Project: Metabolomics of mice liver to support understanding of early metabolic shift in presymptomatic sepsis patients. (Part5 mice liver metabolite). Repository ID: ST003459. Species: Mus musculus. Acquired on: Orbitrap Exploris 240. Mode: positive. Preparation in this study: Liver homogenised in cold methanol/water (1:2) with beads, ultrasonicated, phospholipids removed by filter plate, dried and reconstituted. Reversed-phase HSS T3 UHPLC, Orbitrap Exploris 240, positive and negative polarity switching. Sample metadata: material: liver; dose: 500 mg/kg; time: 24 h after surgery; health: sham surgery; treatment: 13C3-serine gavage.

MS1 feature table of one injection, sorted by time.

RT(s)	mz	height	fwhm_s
319	245.150	3.7e5	3
319	402.246	3.3e5	3
319	488.283	2.3e5	3
319	320.175	2.3e5	3
319	239.137	1.6e5	3
320	192.138	8.8e5	5
320	302.196	2.9e5	3
320	136.014	2.5e5	3
320	468.253	1.9e5	3
320	430.278	1.8e5	3
320	115.039	9.6e4	4
321	323.039	8.6e5	3
321	133.050	5.0e5	3
321	346.091	3.7e5	3
321	297.108	2.9e5	3
321	154.025	2.2e5	3
321	154.038	1.8e5	3
321	385.008	1.2e5	3
321	329.120	1.2e5	3
321	201.123	2.7e5	3
321	235.658	2.3e5	3
321	293.113	1.6e5	3
321	311.124	1.6e5	3
321	363.753	1.0e5	3
321	186.076	9.9e4	3
322	294.145	8.6e5	3
322	441.251	5.4e5	3
322	69.045	5.1e5	30
322	279.134	4.2e5	3
322	352.198	3.2e5	3
322	85.028	1.2e5	3
322	389.170	1.1e5	3
323	118.086	9.9e5	8
323	591.655	4.4e5	3
323	373.219	4.4e5	3
323	250.144	3.0e5	5
323	444.244	2.4e5	3
323	276.180	1.4e5	3
323	416.262	1.1e5	3
323	421.193	1.1e5	3
323	303.145	3.4e5	3
323	150.055	2.7e5	3
323	596.304	2.7e5	3
323	298.656	2.6e5	3
323	509.271	1.9e5	3
323	443.993	1.5e5	3
323	572.648	1.4e5	3
323	81.033	1.4e5	3
323	354.214	1.4e5	3
323	337.080	1.3e5	3
323	403.219	9.9e4	2
324	375.235	1.0e6	3
324	294.181	5.4e5	3
324	276.108	1.7e5	10
324	230.139	1.5e5	3
324	380.149	1.3e5	3
324	101.060	9.8e4	14
325	485.359	9.6e5	3
325	411.745	3.1e5	3
325	407.229	1.6e5	5
326	267.134	1.1e6	3
326	260.160	7.2e5	3
326	144.066	3.1e5	3
326	76.039	2.2e5	3
326	146.081	1.9e5	4
326	371.192	1.0e5	3
326	452.251	9.6e4	3
327	391.201	8.9e5	3
327	494.746	5.2e5	6
327	167.082	2.8e5	3
327	430.225	2.8e5	4
327	235.111	2.6e5	3
327	241.118	2.0e5	3
327	268.669	1.3e5	3
327	298.115	1.2e5	3
327	441.192	1.1e5	3
327	416.262	1.1e5	3
327	252.109	9.1e5	3
327	318.202	7.0e5	3
327	147.047	7.0e5	3
327	136.062	2.0e5	4
327	465.293	1.8e5	3
327	199.144	1.8e5	3
327	388.229	1.3e5	3
327	432.188	9.2e4	3
328	281.113	4.2e5	3
328	288.203	4.0e5	3
328	451.237	2.7e5	3
328	551.319	2.7e5	3
328	265.195	1.6e5	3
328	144.138	1.3e5	3
329	501.253	5.4e5	3
329	239.149	2.3e5	3
329	489.778	2.2e5	3
329	340.198	2.1e5	3
329	326.854	1.7e5	3
329	414.264	1.3e5	3
329	334.504	1.1e5	3
329	361.198	9.5e4	3
330	332.170	1.0e6	3
330	256.175	1.6e5	3
330	252.159	7.6e5	5
330	267.098	7.2e5	3
330	304.176	4.1e5	3
330	288.192	3.7e5	3
330	120.044	2.7e5	3
330	439.241	2.4e5	3
330	432.224	2.2e5	3
330	274.140	2.0e5	3
330	487.287	1.8e5	3
330	133.061	1.2e5	3
330	554.782	1.2e5	3
331	484.756	6.3e5	3
331	401.185	6.1e5	3
331	573.306	5.3e5	3
331	664.172	4.1e5	3
331	219.134	3.3e5	3
331	459.256	2.4e5	3
331	303.166	1.7e5	3
331	362.192	1.5e5	3
331	667.333	1.4e5	3
331	129.128	1.4e5	3
331	446.182	1.2e5	3
331	403.185	9.6e4	3
332	157.110	1.1e6	3
332	265.079	1.1e6	3
332	274.061	9.3e5	3
332	274.213	5.5e5	3
332	156.104	5.5e5	3
332	137.087	4.6e5	3
332	126.118	4.3e5	3
332	746.435	3.6e5	3
332	347.266	3.2e5	3
332	215.139	2.9e5	26
332	567.877	2.8e5	3
332	231.134	2.5e5	3
332	175.134	2.3e5	3
332	596.295	2.3e5	2
332	187.108	1.5e5	3
332	109.092	1.2e5	3
332	195.112	1.2e5	3
332	243.097	1.2e5	3
332	258.089	1.1e5	3
332	423.167	1.0e5	3
332	136.081	1.0e5	3
332	296.043	9.4e4	3
332	273.054	9.3e4	3
332	132.958	1.0e6	9
332	360.214	4.4e5	3
332	104.053	4.2e5	3
332	276.155	3.0e5	3
332	544.769	2.5e5	3
332	529.832	2.4e5	3
332	298.138	1.5e5	3
332	302.160	1.3e5	3
332	172.124	1.0e5	3
333	251.106	3.0e5	3
333	100.076	1.8e5	104
333	395.229	1.5e5	2
333	668.344	1.2e5	3
333	282.142	1.0e5	3
333	389.252	1.0e5	3
333	373.281	6.2e5	3
333	233.150	6.2e5	3
333	487.257	3.9e5	3
333	209.102	2.7e5	5
333	421.256	2.2e5	3
333	171.113	1.9e5	3
333	246.145	1.2e5	4
333	134.081	1.2e5	2
333	331.234	9.9e4	6
334	149.060	8.4e5	3
334	369.174	7.0e5	3
334	266.011	6.5e5	3
334	80.049	6.0e5	27
334	131.049	5.5e5	3
334	375.224	4.7e5	3
334	208.133	2.3e5	5
334	103.054	2.1e5	3
334	352.214	1.5e5	3
334	577.309	1.1e5	5
334	167.083	1.0e5	3
334	317.182	9.6e4	4
334	304.187	9.6e4	4
334	287.993	9.3e4	3
335	349.154	3.1e5	3
335	437.214	2.8e5	3
335	373.256	2.2e5	3
335	434.579	2.0e5	3
335	247.110	1.0e5	4
335	418.753	9.4e5	3
335	384.772	2.1e5	3
335	150.058	1.1e5	3
336	643.391	6.4e5	3
336	429.263	4.3e5	3
336	300.217	2.5e5	3
336	417.246	1.5e5	3
336	589.307	1.3e5	3
337	288.192	4.8e5	3
337	359.104	2.6e5	3
